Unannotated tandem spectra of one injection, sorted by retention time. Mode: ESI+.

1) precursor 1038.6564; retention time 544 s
{"masses": [85.026, 163.058, 192.034, 245.219, 250.249, 262.258, 263.250, 273.134, 279.234, 280.253, 293.201, 319.136, 368.300, 504.493, 516.476, 517.492, 534.483, 535.487, 536.485, 536.551, 552.469, 552.502, 696.514, 696.549, 697.536], "heights": [5, 8, 6, 7, 7, 26, 6, 5, 6, 8, 5, 5, 5, 11, 21, 7, 100, 38, 7, 5, 7, 7, 10, 12, 9]}

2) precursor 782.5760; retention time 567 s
{"masses": [87.045, 104.108, 117.091, 133.070, 133.085, 143.150, 145.032, 163.150, 175.135, 177.055, 178.057, 184.047, 184.073, 185.080, 186.074, 186.115, 193.141, 205.151, 233.180, 279.232, 307.211, 309.238, 387.332, 447.291, 505.308, 575.210, 656.496, 782.572], "heights": [8, 5, 16, 5, 8, 5, 6, 9, 15, 35, 10, 5, 100, 5, 4, 6, 5, 6, 5, 5, 5, 4, 5, 8, 5, 6, 4, 5]}

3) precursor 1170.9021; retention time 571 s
{"masses": [176.148, 193.193, 235.150, 285.269, 325.099, 397.322, 397.382, 398.384, 399.381, 590.379, 594.473, 599.430, 1151.820], "heights": [2, 2, 3, 2, 2, 3, 100, 36, 3, 2, 6, 17, 2]}

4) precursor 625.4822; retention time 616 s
{"masses": [79.053, 131.088, 144.113, 155.094, 163.149, 173.131, 175.151, 177.052, 186.962, 271.196, 282.283, 288.938, 299.041, 331.226, 331.939, 332.229, 335.185, 349.239, 414.982, 427.995, 431.392, 477.988, 535.846, 540.010, 541.009, 559.018, 622.027, 623.032], "heights": [5, 8, 5, 6, 6, 8, 6, 7, 5, 5, 5, 5, 5, 6, 5, 5, 5, 5, 5, 5, 7, 12, 6, 27, 7, 7, 100, 25]}

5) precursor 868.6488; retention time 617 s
{"masses": [99.079, 115.076, 117.092, 157.121, 159.141, 175.131, 192.161, 197.114, 206.141, 215.160, 217.179, 233.173, 251.185, 291.210, 292.214, 309.229, 349.258, 389.234, 407.300, 447.296, 465.335, 500.367, 556.412, 563.375, 621.414, 732.556, 737.512, 853.566], "heights": [13, 51, 62, 60, 15, 89, 10, 15, 20, 24, 11, 100, 19, 33, 10, 17, 13, 12, 14, 16, 12, 17, 9, 13, 12, 11, 17, 11]}

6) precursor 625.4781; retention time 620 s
{"masses": [111.076, 149.131, 165.071, 189.121, 248.911, 289.167, 295.007, 303.193, 307.251, 311.272, 311.955, 330.222, 332.230, 341.231, 351.965, 365.225, 398.973, 455.999, 540.016, 547.481, 558.014, 621.953, 622.033, 623.026, 623.467, 625.469], "heights": [5, 5, 5, 5, 6, 6, 5, 8, 7, 7, 6, 8, 7, 5, 5, 5, 5, 7, 13, 5, 6, 16, 100, 26, 6, 10]}

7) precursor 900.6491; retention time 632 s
{"masses": [99.075, 101.098, 117.092, 157.122, 159.141, 175.133, 176.140, 206.134, 215.142, 215.164, 233.172, 234.179, 244.166, 262.194, 271.213, 291.217, 302.205, 349.261, 407.306, 447.286, 448.288, 465.351, 563.398, 564.395, 621.409, 679.461, 737.504, 900.637], "heights": [13, 19, 78, 47, 16, 100, 18, 21, 19, 24, 69, 15, 19, 14, 14, 27, 22, 34, 24, 14, 18, 15, 13, 17, 16, 25, 22, 13]}

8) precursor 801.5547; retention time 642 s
{"masses": [97.067, 115.075, 117.089, 145.125, 175.132, 176.135, 186.130, 189.151, 206.130, 233.173, 243.209, 291.223, 345.183, 389.255, 411.294, 447.300, 496.320, 506.334, 521.316, 522.323, 563.378, 601.499, 621.421, 737.492, 795.545, 796.563, 798.483, 801.554], "heights": [13, 11, 18, 11, 24, 14, 8, 10, 6, 19, 6, 7, 6, 13, 6, 16, 7, 6, 21, 9, 15, 6, 6, 11, 17, 6, 6, 100]}

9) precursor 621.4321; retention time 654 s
{"masses": [115.081, 117.086, 142.940, 157.127, 173.116, 175.136, 186.139, 197.108, 233.172, 256.798, 293.241, 307.263, 324.204, 364.267, 370.239, 389.246, 484.705, 486.308, 551.302], "heights": [67, 96, 100, 59, 53, 72, 53, 45, 95, 48, 70, 95, 46, 57, 61, 46, 46, 47, 51]}

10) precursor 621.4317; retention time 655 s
{"masses": [117.094, 157.105, 177.126, 226.905, 230.211, 233.169, 258.807, 319.224, 387.232, 447.281, 483.336, 505.332, 563.374, 618.448, 619.478], "heights": [43, 83, 46, 45, 52, 94, 45, 42, 71, 46, 51, 74, 100, 87, 44]}

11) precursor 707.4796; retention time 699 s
{"masses": [132.991, 206.892, 303.234, 337.276, 359.247, 383.026, 496.260, 551.304, 607.385, 639.494, 640.502, 641.515, 663.478], "heights": [7, 5, 5, 9, 10, 6, 6, 8, 15, 100, 59, 7, 9]}

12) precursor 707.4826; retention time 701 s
{"masses": [90.974, 162.054, 303.238, 337.268, 359.255, 373.198, 443.904, 495.260, 551.320, 607.375, 608.357, 639.494, 640.503, 641.509, 663.449], "heights": [7, 6, 10, 8, 6, 5, 5, 10, 15, 8, 5, 100, 74, 27, 8]}

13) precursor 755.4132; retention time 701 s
{"masses": [132.988, 173.927, 233.174, 303.227, 639.494, 640.498, 641.508, 685.381], "heights": [7, 5, 10, 5, 100, 48, 8, 5]}

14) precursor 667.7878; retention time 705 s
{"masses": [117.093, 157.119, 175.134, 186.123, 215.144, 233.176, 244.165, 273.185, 313.196, 331.210, 371.240, 380.248, 380.749, 389.252, 390.257, 409.266, 438.288, 447.294, 448.295, 467.307, 496.330, 505.335, 506.333, 545.357, 563.379, 564.381, 621.416, 667.790], "heights": [28, 30, 35, 56, 41, 37, 33, 40, 20, 18, 23, 44, 16, 35, 12, 40, 15, 39, 13, 41, 18, 44, 20, 15, 25, 15, 23, 100]}

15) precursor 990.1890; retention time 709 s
{"masses": [115.077, 117.095, 157.117, 159.133, 175.131, 186.122, 215.145, 233.180, 234.180, 235.165, 244.163, 264.172, 273.191, 291.213, 302.207, 326.378, 327.385, 331.223, 389.245, 447.299, 639.477, 640.500, 679.461, 737.497, 795.548, 987.218, 988.228, 990.189], "heights": [18, 13, 29, 12, 32, 21, 25, 34, 10, 11, 32, 9, 19, 14, 23, 100, 42, 16, 14, 14, 13, 10, 26, 20, 15, 16, 12, 46]}

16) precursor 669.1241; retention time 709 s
{"masses": [117.091, 157.098, 175.136, 186.123, 215.142, 233.174, 244.165, 273.189, 291.215, 313.198, 331.215, 351.226, 389.247, 409.268, 409.765, 438.287, 438.790, 447.291, 448.301, 467.810, 496.830, 505.341, 525.341, 563.371, 609.488, 621.419, 622.418, 667.455], "heights": [21, 14, 16, 44, 27, 20, 34, 16, 17, 19, 19, 17, 33, 15, 15, 27, 23, 29, 16, 17, 21, 34, 17, 13, 16, 23, 13, 100]}

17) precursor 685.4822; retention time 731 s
{"masses": [117.090, 157.103, 157.121, 175.132, 186.123, 215.143, 233.175, 244.170, 273.184, 291.217, 302.206, 313.198, 331.209, 351.221, 371.235, 380.245, 389.255, 409.262, 438.284, 438.791, 447.293, 467.313, 496.328, 505.336, 525.852, 563.376, 621.416, 679.458], "heights": [70, 27, 29, 100, 80, 63, 51, 47, 32, 32, 33, 35, 29, 29, 27, 27, 62, 30, 36, 29, 83, 46, 25, 77, 21, 48, 48, 40]}

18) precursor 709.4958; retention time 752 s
{"masses": [87.043, 90.978, 118.095, 142.064, 216.926, 233.170, 339.289, 359.244, 397.061, 597.497, 641.511, 642.515, 643.509, 644.519], "heights": [4, 8, 5, 4, 5, 6, 9, 5, 4, 5, 100, 35, 10, 4]}

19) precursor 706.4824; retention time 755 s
{"masses": [61.083, 117.094, 157.125, 175.132, 233.148, 233.170, 234.171, 248.164, 282.693, 282.939, 291.223, 342.209, 380.242, 389.250, 429.275, 447.295, 448.294, 473.871, 496.327, 505.336, 563.379, 573.485, 621.403, 641.511, 642.513, 643.532, 679.465, 680.472], "heights": [4, 7, 4, 4, 4, 8, 4, 4, 5, 5, 4, 4, 5, 14, 4, 18, 4, 4, 4, 8, 8, 4, 7, 100, 21, 4, 14, 6]}

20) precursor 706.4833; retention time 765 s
{"masses": [99.083, 117.092, 157.120, 175.130, 186.124, 215.145, 233.178, 244.165, 267.177, 273.191, 302.212, 342.221, 380.249, 380.753, 389.249, 409.272, 438.289, 438.791, 447.293, 467.307, 467.811, 505.336, 525.852, 554.375, 563.373, 621.415, 679.458, 706.486], "heights": [22, 62, 32, 46, 100, 48, 49, 38, 34, 35, 34, 21, 22, 23, 41, 60, 57, 32, 51, 27, 22, 42, 21, 27, 35, 28, 54, 51]}

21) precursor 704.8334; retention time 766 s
{"masses": [117.092, 157.122, 175.133, 186.124, 215.145, 233.176, 244.170, 247.829, 255.160, 273.189, 302.208, 313.201, 322.207, 331.210, 380.244, 389.252, 409.267, 438.287, 447.293, 467.309, 467.807, 496.332, 496.831, 505.335, 563.376, 621.422, 622.419, 679.455], "heights": [81, 47, 83, 77, 61, 73, 29, 31, 28, 68, 30, 40, 24, 41, 35, 60, 51, 43, 100, 45, 25, 25, 24, 58, 42, 56, 26, 58]}

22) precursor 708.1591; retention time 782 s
{"masses": [117.092, 175.133, 186.126, 215.149, 244.165, 247.829, 267.171, 273.185, 302.712, 342.218, 351.224, 380.239, 389.249, 409.266, 409.767, 438.286, 447.288, 467.313, 467.804, 496.331, 496.832, 525.344, 525.845, 583.390, 621.418, 679.455, 706.148, 706.483], "heights": [10, 7, 10, 7, 11, 13, 6, 17, 6, 7, 7, 6, 7, 9, 11, 16, 11, 10, 7, 7, 7, 8, 6, 6, 6, 9, 97, 100]}

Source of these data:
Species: Mus musculus
Mass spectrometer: maXis
Preparation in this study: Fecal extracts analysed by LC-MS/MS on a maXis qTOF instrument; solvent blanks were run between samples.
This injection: method: maXis qTOF, LC-MS/MS; treatment: antibiotics (ampicillin, vancomycin, neomycin, metronidazole) and bile acid gavage; time: 24 hours; material: feces
Title: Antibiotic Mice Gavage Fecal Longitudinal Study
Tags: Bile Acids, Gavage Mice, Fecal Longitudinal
